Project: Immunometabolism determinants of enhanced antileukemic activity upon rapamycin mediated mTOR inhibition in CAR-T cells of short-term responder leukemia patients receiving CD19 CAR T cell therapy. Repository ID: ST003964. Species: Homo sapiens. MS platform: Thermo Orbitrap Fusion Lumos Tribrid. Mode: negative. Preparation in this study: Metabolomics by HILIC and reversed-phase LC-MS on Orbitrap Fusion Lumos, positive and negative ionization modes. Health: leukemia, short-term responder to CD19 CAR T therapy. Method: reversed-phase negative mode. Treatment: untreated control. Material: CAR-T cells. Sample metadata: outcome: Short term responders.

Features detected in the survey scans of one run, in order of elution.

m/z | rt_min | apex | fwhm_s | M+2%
164.0434 | 10.64 | 7.0e4 | 9 | -
261.0573 | 10.67 | 9.8e4 | 4 | -
241.1081 | 10.68 | 1.7e5 | 76 | -
227.8944 | 10.69 | 9.9e4 | 140 | -
189.0769 | 10.72 | 1.7e5 | 10 | -
269.1161 | 10.73 | 9.9e4 | 5 | -
347.1348 | 10.73 | 7.0e4 | 6 | -
257.8191 | 10.78 | 1.7e5 | 87 | -
221.8425 | 10.78 | 1.1e5 | 137 | -
287.1136 | 10.78 | 7.1e4 | 98 | -
265.8508 | 10.79 | 1.1e5 | 138 | -
185.0277 | 10.79 | 7.2e4 | 4 | -
213.9638 | 10.80 | 1.1e5 | 5 | -
207.0855 | 10.82 | 2.0e5 | 4 | -
242.9435 | 10.83 | 1.5e5 | 202 | -
219.1058 | 10.83 | 8.9e4 | 41 | -
285.0978 | 10.83 | 7.1e4 | 38 | -
273.0979 | 10.84 | 1.9e5 | 11 | -
211.0975 | 10.84 | 1.6e5 | 9 | -
245.1030 | 10.85 | 1.8e5 | 8 | -
301.1294 | 10.86 | 7.4e4 | 95 | -
175.0796 | 10.88 | 8.2e4 | 32 | -
215.1288 | 10.89 | 1.2e5 | 13 | -
371.9008 | 10.89 | 1.0e5 | 175 | -
179.0350 | 10.91 | 1.1e5 | 10 | -
216.1240 | 10.92 | 5.4e5 | 6 | -
172.0979 | 10.92 | 8.0e4 | 8 | -
261.1342 | 10.94 | 6.5e5 | 5 | -
329.1231 | 10.94 | 7.4e4 | 6 | -
315.9888 | 10.95 | 1.3e5 | 7 | -
229.1081 | 10.96 | 3.8e5 | 6 | -
239.0537 | 10.96 | 1.9e5 | 8 | -
333.1556 | 10.96 | 1.4e5 | 31 | -
270.9912 | 10.96 | 7.9e4 | 6 | -
200.1292 | 10.97 | 1.9e5 | 5 | -
261.0356 | 10.97 | 1.7e5 | 7 | -
249.0189 | 10.97 | 9.5e4 | 89 | -
231.1238 | 11.00 | 2.6e5 | 5 | -
157.0871 | 11.01 | 1.1e5 | 14 | -
193.0506 | 11.02 | 9.0e4 | 14 | -
163.0401 | 11.04 | 1.0e5 | 7 | -
199.0976 | 11.06 | 3.1e5 | 11 | -
183.1026 | 11.06 | 9.0e4 | 8 | -
343.1012 | 11.07 | 1.4e5 | 4 | -
103.0401 | 11.07 | 1.0e5 | 4 | -
275.1134 | 11.07 | 9.5e4 | 5 | -
155.1078 | 11.07 | 7.1e4 | 22 | -
343.1398 | 11.08 | 4.0e5 | 10 | -
317.1607 | 11.08 | 1.6e5 | 30 | -
255.1237 | 11.09 | 1.3e5 | 50 | -
173.0819 | 11.10 | 5.2e5 | 7 | -
360.2392 | 11.13 | 8.3e4 | 5 | -
390.2135 | 11.13 | 8.1e4 | 4 | -
317.1971 | 11.13 | 7.1e4 | 31 | -
407.1924 | 11.14 | 1.0e5 | 73 | -
231.1058 | 11.14 | 8.7e4 | 36 | -
285.1342 | 11.16 | 1.1e5 | 72 | -
209.0795 | 11.17 | 6.2e5 | 5 | -
297.1344 | 11.17 | 3.6e5 | 9 | -
233.1215 | 11.17 | 1.4e5 | 43 | -
277.0669 | 11.17 | 1.2e5 | 4 | -
125.0972 | 11.18 | 2.3e5 | 5 | -
332.0202 | 11.18 | 1.1e5 | 4 | -
180.9918 | 11.18 | 9.8e4 | 32 | -
158.9875 | 11.18 | 7.6e4 | 93 | -
256.1554 | 11.19 | 1.3e5 | 5 | -
253.1080 | 11.19 | 1.0e5 | 9 | -
146.9612 | 11.19 | 9.4e4 | 182 | -
313.1293 | 11.19 | 9.6e4 | 17 | -
359.1346 | 11.19 | 7.5e4 | 6 | -
309.9635 | 11.20 | 3.1e5 | 5 | -
315.1450 | 11.20 | 1.1e5 | 115 | -
359.9457 | 11.20 | 9.3e4 | 4 | -
317.1243 | 11.20 | 7.6e4 | 13 | -
349.9169 | 11.20 | 7.5e4 | 5 | -
144.0455 | 11.20 | 7.2e4 | 9 | -
289.9058 | 11.20 | 7.0e4 | 5 | -
299.9346 | 11.21 | 1.7e5 | 5 | -
247.9631 | 11.21 | 1.2e5 | 6 | -
258.1710 | 11.21 | 9.5e4 | 5 | -
164.9273 | 11.21 | 8.4e4 | 168 | -
178.9938 | 11.23 | 1.7e5 | 55 | -
169.0871 | 11.23 | 9.6e4 | 51 | -
255.0873 | 11.25 | 2.0e5 | 7 | -
229.1081 | 11.26 | 3.5e5 | 7 | -
269.1029 | 11.26 | 1.2e5 | 10 | -
155.0126 | 11.26 | 7.8e4 | 59 | -
207.0121 | 11.27 | 2.4e5 | 5 | -
257.1031 | 11.27 | 1.7e5 | 17 | -
231.1238 | 11.27 | 1.3e5 | 8 | -
195.1027 | 11.27 | 8.6e4 | 9 | -
197.0819 | 11.28 | 1.3e5 | 32 | -
267.1235 | 11.28 | 7.5e4 | 34 | -
153.0921 | 11.28 | 7.1e4 | 13 | -
219.0084 | 11.29 | 1.2e5 | 49 | -
221.0819 | 11.29 | 9.5e4 | 4 | -
327.1450 | 11.30 | 1.0e5 | 71 | -
259.1186 | 11.31 | 2.3e5 | 20 | -
391.1974 | 11.31 | 1.3e5 | 106 | -
249.0748 | 11.34 | 8.3e4 | 4 | -
275.1499 | 11.35 | 1.2e5 | 7 | -
375.1659 | 11.35 | 1.2e5 | 30 | -
183.1026 | 11.35 | 1.1e5 | 7 | -
139.1128 | 11.35 | 1.0e5 | 6 | -
245.1214 | 11.35 | 9.6e4 | 43 | -
129.9758 | 11.35 | 7.1e4 | 158 | -
138.0197 | 11.36 | 3.2e5 | 19 | -
284.9804 | 11.36 | 7.0e4 | 40 | -
223.0284 | 11.38 | 2.8e5 | 4 | -
241.0390 | 11.38 | 7.9e4 | 3 | -
243.1237 | 11.39 | 4.7e5 | 6 | -
180.9921 | 11.39 | 8.3e4 | 9 | -
151.0764 | 11.40 | 2.0e5 | 6 | -
189.0952 | 11.40 | 1.9e5 | 40 | -
143.0714 | 11.40 | 1.4e5 | 170 | -
245.1394 | 11.41 | 3.0e5 | 4 | -
158.9786 | 11.41 | 2.6e5 | 240 | -
253.0304 | 11.41 | 8.6e4 | 67 | -
329.1607 | 11.42 | 1.3e5 | 141 | -
240.1605 | 11.43 | 3.7e5 | 6 | -
379.1972 | 11.44 | 8.1e4 | 43 | -
226.9949 | 11.45 | 7.4e5 | 73 | -
145.0871 | 11.45 | 2.0e5 | 7 | -
215.1287 | 11.45 | 1.9e5 | 11 | -
137.0244 | 11.45 | 1.3e5 | 16 | -
443.0174 | 11.45 | 9.3e4 | 11 | -
375.0303 | 11.46 | 2.6e5 | 6 | -
421.0355 | 11.46 | 1.3e5 | 7 | -
371.0592 | 11.47 | 2.2e5 | 6 | -
205.0292 | 11.47 | 1.3e5 | 83 | -
162.9989 | 11.48 | 2.7e5 | 59 | -
220.1042 | 11.48 | 2.0e5 | 4 | -
193.0870 | 11.48 | 1.5e5 | 5 | -
258.1709 | 11.49 | 1.9e5 | 5 | -
191.0136 | 11.49 | 1.8e5 | 91 | -
186.9824 | 11.49 | 1.3e5 | 58 | -
301.2021 | 11.50 | 2.5e5 | 14 | -
289.1293 | 11.50 | 8.9e4 | 97 | -
212.9792 | 11.52 | 1.1e5 | 58 | -
217.0423 | 11.52 | 9.9e4 | 5 | -
283.1184 | 11.52 | 8.8e4 | 73 | -
449.2026 | 11.52 | 6.9e4 | 5 | -
147.0063 | 11.54 | 1.3e5 | 74 | -
247.1370 | 11.55 | 1.7e5 | 45 | -
299.1500 | 11.55 | 1.4e5 | 115 | -
213.1132 | 11.56 | 2.0e5 | 7 | -
273.1342 | 11.56 | 2.1e5 | 142 | -
211.1339 | 11.56 | 9.0e4 | 22 | -
489.0203 | 11.56 | 6.8e4 | 11 | -
206.9885 | 11.57 | 5.0e5 | 21 | -
185.0819 | 11.57 | 1.9e5 | 27 | -
301.1658 | 11.57 | 8.6e4 | 66 | -
155.0714 | 11.58 | 2.1e5 | 27 | -
355.0644 | 11.59 | 1.1e5 | 5 | -
345.2282 | 11.59 | 9.2e4 | 5 | -
295.1186 | 11.59 | 7.7e4 | 9 | -
231.1602 | 11.59 | 7.5e4 | 3 | -
225.1133 | 11.59 | 7.2e4 | 50 | -
453.2342 | 11.59 | 6.9e4 | 31 | -
193.0506 | 11.60 | 8.0e4 | 5 | -
167.0714 | 11.60 | 7.9e4 | 10 | -
357.0198 | 11.60 | 6.9e4 | 26 | -
281.1395 | 11.61 | 8.3e4 | 7 | -
375.8778 | 11.61 | 7.7e4 | 147 | -
211.0000 | 11.62 | 6.1e5 | 35 | -
223.0284 | 11.62 | 4.6e5 | 4 | -
241.0389 | 11.62 | 9.0e4 | 3 | -
223.0953 | 11.63 | 4.4e5 | 5 | -
168.9894 | 11.63 | 3.4e5 | 58 | -
171.1027 | 11.63 | 2.5e5 | 9 | -
139.1129 | 11.63 | 9.8e4 | 5 | -
183.1026 | 11.63 | 9.2e4 | 6 | -
146.9660 | 11.63 | 7.1e4 | 127 | -
213.0158 | 11.65 | 1.3e5 | 56 | -
389.1816 | 11.65 | 1.2e5 | 62 | -
196.9844 | 11.66 | 1.9e5 | 41 | -
191.1078 | 11.67 | 2.8e5 | 5 | -
359.1711 | 11.67 | 8.8e4 | 73 | -
227.8944 | 11.68 | 6.9e4 | 9 | -
273.0964 | 11.69 | 2.5e5 | 5 | -
361.1504 | 11.69 | 9.0e4 | 19 | -
437.2392 | 11.69 | 7.5e4 | 33 | -
271.0208 | 11.72 | 2.9e5 | 79 | -
193.0094 | 11.72 | 2.7e5 | 36 | -
173.0031 | 11.72 | 2.4e5 | 60 | -
159.1027 | 11.72 | 1.8e5 | 6 | -
313.0313 | 11.72 | 1.5e5 | 113 | -
445.2079 | 11.72 | 7.9e4 | 18 | -
453.0197 | 11.72 | 7.0e4 | 9 | -
187.0188 | 11.73 | 1.6e5 | 71 | -
345.1554 | 11.73 | 1.6e5 | 20 | -
285.0365 | 11.73 | 1.1e5 | 55 | -
339.9837 | 11.73 | 9.1e4 | 4 | -
335.8910 | 11.73 | 7.8e4 | 13 | -
104.9958 | 11.73 | 7.8e4 | 63 | -
350.0129 | 11.74 | 2.2e5 | 5 | -
199.0000 | 11.74 | 1.5e5 | 33 | -
289.1656 | 11.74 | 1.1e5 | 4 | -
384.9354 | 11.74 | 6.8e4 | 92 | -
313.1657 | 11.75 | 2.0e5 | 137 | -
